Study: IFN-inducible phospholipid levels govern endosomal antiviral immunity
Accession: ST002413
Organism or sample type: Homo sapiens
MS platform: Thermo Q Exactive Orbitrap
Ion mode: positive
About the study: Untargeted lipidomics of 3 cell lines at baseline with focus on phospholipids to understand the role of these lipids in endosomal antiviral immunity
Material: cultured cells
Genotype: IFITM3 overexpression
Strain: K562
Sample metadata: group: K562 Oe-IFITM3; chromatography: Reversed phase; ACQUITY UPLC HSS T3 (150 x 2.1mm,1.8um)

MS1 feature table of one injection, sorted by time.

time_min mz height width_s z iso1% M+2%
4.95 167.118 7.8e3 223 - - -
4.95 132.181 7.3e3 13 - - -
4.95 241.180 7.2e3 114 - - -
4.95 155.208 6.2e3 13 - - -
4.95 440.358 6.5e4 4 - - -
4.95 610.372 1.7e4 4 - - -
4.95 429.380 1.5e4 4 - - -
4.95 190.050 1.3e4 39 - - -
4.95 317.115 1.0e4 8 - - -
4.95 337.212 8.2e3 13 - - -
4.95 183.149 7.1e3 11 - - -
4.95 221.154 6.2e3 9 - - -
4.95 167.049 5.7e3 14 - - -
4.98 899.613 3.9e4 22 1 29 -
4.98 237.138 7.6e3 7 - - -
4.98 196.181 7.6e3 11 - - -
4.98 163.123 7.6e3 18 - - -
4.98 211.133 6.0e3 22 - - -
5.01 458.322 4.8e4 22 2 50 -
5.01 159.042 2.7e4 39 - - -
5.01 368.292 2.4e4 15 - - -
5.01 354.277 2.1e4 11 - - -
5.01 412.321 1.8e4 29 - - -
5.01 325.225 1.0e4 14 - - -
5.01 168.158 8.9e3 20 - - -
5.01 196.189 8.5e3 77 - - -
5.01 227.164 6.1e3 4 - - -
5.01 488.358 3.8e4 5 - - -
5.01 399.251 3.6e4 6 - - -
5.01 436.309 2.6e4 25 - - -
5.01 457.304 2.1e4 7 - - -
5.01 211.110 1.8e4 15 - - -
5.01 486.358 1.5e4 11 - - -
5.01 500.372 1.0e4 7 - - -
5.04 205.086 5.6e4 41 - - -
5.04 255.159 2.0e4 6 - - -
5.04 396.332 5.7e4 4 1 22 -
5.04 311.222 4.2e4 4 - - -
5.04 328.248 3.3e4 4 - - -
5.04 155.163 8.1e3 20 - - -
5.07 468.309 1.7e4 4 - - -
5.07 436.811 1.4e4 20 - - -
5.07 242.284 1.3e4 62 - - -
5.07 157.097 8.4e3 328 - - -
5.07 239.942 6.8e3 15 - - -
5.08 155.149 1.9e4 50 - - -
5.08 341.305 1.2e4 75 - - -
5.08 183.179 9.5e3 55 - - -
5.08 769.540 7.8e3 13 - - -
5.08 213.185 7.0e3 24 - - -
5.08 238.228 6.5e3 13 - - -
5.08 305.157 6.2e3 13 - - -
5.10 132.134 1.6e4 13 - - -
5.10 235.233 1.4e4 29 - - -
5.10 235.228 9.4e3 39 - - -
5.10 787.460 9.0e3 20 - - -
5.10 831.486 7.2e3 9 - - -
5.10 167.118 6.7e3 9 - - -
5.11 444.332 3.6e4 4 - - -
5.11 485.359 3.0e4 9 - - -
5.11 179.035 2.2e4 244 - - -
5.11 674.505 8.8e3 20 - - -
5.11 277.216 6.4e3 12 - - -
5.11 155.208 6.2e3 7 - - -
5.13 183.182 2.2e4 28 - - -
5.13 221.218 6.7e3 9 - - -
5.14 335.279 4.2e4 5 - - -
5.14 352.306 3.8e4 4 - - -
5.14 763.531 7.3e3 13 - - -
5.17 655.316 5.8e4 4 1 35 -
5.17 496.900 9.5e3 141 - - -
5.17 239.978 8.1e3 86 - - -
5.17 446.237 7.1e3 11 - - -
5.17 183.113 6.5e3 8 - - -
5.17 238.036 6.0e3 7 - - -
5.19 528.293 1.6e4 4 - - -
5.19 500.277 1.5e4 4 - - -
5.19 281.247 1.4e4 382 - - -
5.19 630.479 1.2e4 24 - - -
5.19 155.101 6.8e3 18 - - -
5.20 441.332 2.4e4 6 - - -
5.20 400.306 2.2e4 4 - - -
5.20 263.237 7.9e3 68 - - -
5.20 173.117 6.4e3 6 - - -
5.23 625.314 2.8e4 4 - - -
5.23 295.227 8.9e3 46 - - -
5.23 162.009 7.6e3 86 - - -
5.23 727.460 7.5e3 14 - - -
5.23 183.194 7.4e3 20 - - -
5.23 169.178 7.4e3 25 - - -
5.25 195.186 5.7e4 545 - - -
5.25 291.253 3.1e4 4 - - -
5.25 349.306 1.5e4 4 - - -
5.25 507.369 1.5e4 4 - - -
5.25 185.192 9.8e3 117 - - -
5.25 210.084 6.3e3 11 - - -
5.25 183.102 5.8e3 4 - - -
5.26 248.237 3.8e4 40 - - -
5.26 699.408 2.3e4 13 1 33 -
5.26 308.280 1.7e4 4 - - -
5.26 586.453 1.7e4 20 - - -
5.26 743.434 1.3e4 22 - - -
5.26 683.434 1.1e4 22 - - -
5.26 214.180 8.5e3 37 - - -
5.26 719.506 7.7e3 15 - - -
5.26 141.146 6.8e3 33 - - -
5.28 288.290 7.8e3 8 - - -
5.28 156.042 6.7e3 33 - - -
5.28 130.087 6.4e3 18 - - -
5.29 325.227 2.0e4 4 - - -
5.29 354.277 8.7e3 9 - - -
5.29 213.185 8.3e3 27 - - -
5.29 172.170 6.5e3 13 - - -
5.29 211.144 6.4e3 17 - - -
5.31 347.363 4.8e4 70 1 23 -
5.31 639.408 1.3e4 24 - - -
5.31 188.143 8.1e3 315 - - -
5.31 155.208 6.2e3 9 - - -
5.31 218.191 6.1e3 9 - - -
5.32 655.382 2.0e4 22 - - -
5.32 237.137 8.6e3 5 - - -
5.32 249.243 8.4e3 48 - - -
5.32 339.290 7.1e3 4 - - -
5.32 211.133 7.0e3 20 - - -
5.34 463.343 2.2e4 4 - - -
5.34 542.426 1.6e4 24 - - -
5.34 494.325 1.5e4 8 - - -
5.34 908.652 1.5e4 4 - - -
5.35 176.140 3.6e4 375 - - -
5.35 174.149 1.0e4 412 - - -
5.35 183.177 8.9e3 123 - - -
5.35 200.237 7.9e3 15 - - -
5.35 223.154 6.7e3 4 - - -
5.37 247.227 1.8e4 4 - - -
5.37 167.107 7.3e3 39 - - -
5.38 132.133 2.3e4 50 - - -
5.38 141.133 1.6e4 75 - - -
5.38 675.480 8.8e3 17 - - -
5.38 203.088 8.3e3 101 - - -
5.38 312.253 7.7e3 13 - - -
5.38 175.001 7.6e3 43 - - -
5.38 277.216 6.8e3 11 - - -
5.41 385.178 4.5e4 16 1 24 -
5.41 864.625 2.6e4 6 - - -
5.41 318.300 1.8e4 33 - - -
5.41 498.400 2.3e4 22 - - -
5.41 611.355 2.0e4 24 1 40 -
5.41 444.299 1.9e4 4 - - -
5.41 364.342 1.4e4 5 - - -
5.41 631.453 1.3e4 24 - - -
5.41 163.123 6.6e3 17 - - -
5.44 496.421 1.7e4 4 - - -
5.44 347.316 1.6e4 4 - - -
5.44 457.321 1.1e4 11 - - -
5.44 169.164 7.8e3 13 - - -
5.44 820.599 5.6e4 5 1 47 -
5.44 488.325 3.2e4 4 - - -
5.44 419.316 2.5e4 6 - - -
5.44 655.316 2.4e4 4 - - -
5.44 652.418 1.1e4 4 - - -
5.44 780.547 8.8e3 11 - - -
5.44 159.970 8.2e3 22 - - -
5.44 362.957 8.0e3 102 - - -
5.44 247.004 7.2e3 33 - - -
5.44 258.243 6.7e3 26 - - -
5.44 300.202 5.6e3 8 - - -
5.47 298.347 5.3e4 16 1 23 -
5.47 197.194 7.2e3 9 - - -
5.47 228.160 5.9e3 5 - - -
5.47 297.083 3.2e4 4 - - -
5.47 544.340 1.8e4 4 - - -
5.50 411.094 3.7e4 4 - - -
5.50 223.064 3.0e4 4 - - -
5.50 389.112 3.0e4 4 - - -
5.50 454.374 1.7e4 22 - - -
5.50 220.971 1.2e4 284 - - -
5.50 132.146 7.6e3 15 - - -
5.50 202.159 6.3e3 7 - - -
5.50 227.212 6.0e3 11 - - -
5.50 776.573 8.1e4 5 1 47 -
5.50 384.335 6.9e3 9 - - -
5.53 543.401 5.3e4 22 - - -
5.53 551.356 3.2e4 23 1 38 -
5.53 567.330 2.5e4 23 - - -
5.53 587.427 2.0e4 23 1 37 -
5.53 333.348 1.9e4 46 - - -
5.53 595.382 1.8e4 24 - - -
5.53 428.385 1.2e4 36 - - -
5.53 171.177 8.0e3 150 - - -
5.53 136.022 6.1e3 9 - - -
5.53 568.338 1.5e4 4 - - -
5.53 141.092 9.1e3 13 - - -
5.53 222.055 7.8e3 9 - - -
5.56 164.144 6.4e3 17 - - -
5.56 227.164 6.3e3 9 - - -
5.56 618.421 6.2e3 8 - - -
5.56 544.404 1.7e4 19 - - -
5.56 393.240 1.4e4 4 - - -
5.56 736.521 9.7e3 18 - - -
5.56 198.198 8.5e3 7 - - -
